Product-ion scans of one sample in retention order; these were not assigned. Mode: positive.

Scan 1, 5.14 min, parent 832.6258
m/z|Rel. Int.
832.6325|999
582.3958|10
505.2987|6
495.3084|12
490.4089|7
466.3272|9
405.3762|10
404.3513|18
384.2107|6
282.0438|6
151.1104|11
126.0366|8
114.0222|13
113.0203|10
71.0848|6

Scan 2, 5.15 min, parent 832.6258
m/z|Rel. Int.
832.6316|999
652.5479|8
637.4696|6
528.3683|5
474.3784|8
404.3501|19
389.3063|5
340.2704|8
301.1134|6
271.1270|5
259.1265|6
202.0413|8
189.0510|7
185.0448|13
165.0902|9
154.0857|7
113.0200|5

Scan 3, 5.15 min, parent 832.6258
m/z|Rel. Int.
832.6306|999
637.4429|6
405.3480|7
404.3442|25
396.3014|6
390.2341|8
316.1307|5
299.2400|6
287.2146|11
215.1443|6
185.0412|7
138.0864|8
121.1032|9
113.0194|11
112.0468|7
112.0162|15
107.0844|7
104.1121|10
99.0803|8
94.0373|19
83.0080|13

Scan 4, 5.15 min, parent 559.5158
m/z|Rel. Int.
559.5168|999
468.3343|27
389.1885|23
333.3095|11
269.2194|39
233.1643|27
201.1588|33
135.0878|33
133.0943|31
105.0025|19

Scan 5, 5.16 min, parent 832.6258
m/z|Rel. Int.
832.6271|999
817.5487|8
751.5528|6
751.4842|12
670.5645|19
652.5553|9
626.4093|13
572.3745|6
474.3848|6
461.2993|6
404.3456|28
367.2683|6
343.2553|8
289.1721|8
185.0383|11
126.0279|15
84.0173|12
59.0475|19

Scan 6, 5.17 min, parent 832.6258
m/z|Rel. Int.
832.6305|999
829.1495|6
660.7982|9
532.4303|6
494.3093|8
474.3854|8
457.3860|6
408.2226|6
404.3481|21
370.2325|12
316.2151|6
271.1356|6
268.0905|8
260.1744|6
244.1863|6
188.1436|7
185.0370|10
113.0198|18
112.0110|9
97.1047|13
60.0532|9
59.0519|10

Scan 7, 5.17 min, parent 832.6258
m/z|Rel. Int.
832.6302|999
828.0634|5
814.6172|9
652.5458|6
636.4312|5
631.6177|8
494.3154|10
406.3521|7
404.3382|13
328.2841|6
326.2514|8
249.1314|9
195.7658|7
185.0507|8
185.0372|11
82.0371|11
60.0555|9

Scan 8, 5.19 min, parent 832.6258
m/z|Rel. Int.
832.6306|999
814.6069|8
671.5684|7
518.3203|7
494.3026|24
462.2850|5
436.2767|6
404.3504|21
377.1992|10
312.2345|7
300.2117|9
270.1984|6
185.0484|6
161.0896|8
104.1364|14
68.0205|6

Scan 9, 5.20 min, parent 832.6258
m/z|Rel. Int.
832.6290|999
797.6231|7
665.1373|5
652.5646|7
636.4309|5
541.3793|5
524.2913|7
496.3312|6
495.3067|10
494.3107|11
456.3792|7
404.3430|26
302.2542|9
202.0416|11
177.1081|6
126.0335|9
87.0475|10
81.0693|25

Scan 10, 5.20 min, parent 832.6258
m/z|Rel. Int.
832.6310|999
829.5784|8
818.6201|10
815.6052|9
814.6047|10
736.4534|15
652.5450|10
474.3631|16
424.3394|8
405.3572|12
379.2946|11
326.2578|8
248.2061|8
233.1847|10
221.0777|16
185.0452|16
131.0314|16
125.0234|19
103.0758|15
99.0800|20
87.0467|13
84.0152|19

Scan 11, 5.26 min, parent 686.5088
m/z|Rel. Int.
686.5134|999
669.5367|17
669.5040|22
668.4919|12
386.2400|19
368.2390|11
358.2523|15
248.1767|24
231.1632|12
230.1656|34
207.1583|27
206.1531|129
206.1144|24
201.1638|16
173.0918|14
164.0686|11
163.1206|32
161.0927|11
149.0608|15
139.0753|25
68.0497|83
60.0533|27

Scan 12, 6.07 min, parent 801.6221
m/z|Rel. Int.
801.6179|999
785.6075|28
784.6104|89
783.5974|101
663.5334|19
640.4569|14
580.4229|24
536.4576|11
521.8016|11
387.2465|40
386.2432|192
369.2330|32
368.2292|133
327.1896|20
324.2418|12
312.2837|34
284.1428|13
248.1387|14
206.1502|20
138.1265|16
138.0548|14
68.0488|24

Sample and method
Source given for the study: Marine sponges, algae and tunicates
Study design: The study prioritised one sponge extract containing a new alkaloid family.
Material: marine sponge n-BuOH extract
Extract: n-BuOH partition of EtOH extract
Method: UPLC-QTOF MS/MS, Agilent 6545
Study: Marine Specimens Lab
